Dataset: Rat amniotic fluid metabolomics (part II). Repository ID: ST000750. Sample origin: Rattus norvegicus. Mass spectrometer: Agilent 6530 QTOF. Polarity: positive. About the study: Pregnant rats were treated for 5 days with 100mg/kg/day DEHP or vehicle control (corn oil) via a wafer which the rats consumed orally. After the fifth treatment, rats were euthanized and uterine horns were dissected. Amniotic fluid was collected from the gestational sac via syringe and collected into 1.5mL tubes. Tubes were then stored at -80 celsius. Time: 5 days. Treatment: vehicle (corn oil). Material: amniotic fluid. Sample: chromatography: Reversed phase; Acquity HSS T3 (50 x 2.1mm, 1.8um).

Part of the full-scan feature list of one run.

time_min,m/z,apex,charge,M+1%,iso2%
22.33,592.338,2.1e3,-,-,-
22.33,627.537,1.9e3,-,-,-
22.33,169.102,1.8e3,-,-,-
22.33,229.944,1.7e3,-,-,-
22.33,619.431,1.7e3,-,-,-
22.34,283.632,5.7e3,-,-,-
22.34,528.311,4.8e3,-,-,-
22.34,491.289,3.4e3,-,-,-
22.34,408.340,2.7e3,-,-,-
22.34,259.205,2.5e3,-,-,-
22.34,227.146,2.3e3,-,-,-
22.34,382.272,1.8e3,-,-,-
22.35,307.242,6.3e3,-,-,-
22.35,364.316,4.0e3,-,-,-
22.35,424.360,2.0e3,-,-,-
22.36,329.247,5.3e3,-,-,-
22.36,245.157,4.1e3,-,-,-
22.36,535.318,3.8e3,-,-,-
22.36,216.150,2.4e3,-,-,-
22.36,349.230,2.3e3,-,-,-
22.37,293.157,3.0e3,-,-,-
22.37,397.375,2.5e3,-,-,-
22.37,195.636,1.9e3,-,-,-
22.37,455.313,6.5e3,1,37,-
22.37,104.107,6.3e3,-,-,-
22.37,267.171,6.2e3,-,-,-
22.37,366.294,4.9e3,-,-,-
22.37,421.273,3.3e3,1,42,-
22.37,309.632,2.7e3,-,-,-
22.37,512.414,2.7e3,-,-,-
22.37,519.360,2.5e3,-,-,-
22.37,282.650,2.4e3,-,-,-
22.37,569.332,2.0e3,-,-,-
22.38,606.307,7.7e3,1,46,-
22.38,541.328,6.7e3,2,66,-
22.38,322.633,6.0e3,-,-,-
22.38,290.641,5.0e3,-,-,-
22.38,289.185,4.3e3,-,-,-
22.38,288.641,4.3e3,-,-,-
22.38,469.298,4.2e3,-,-,-
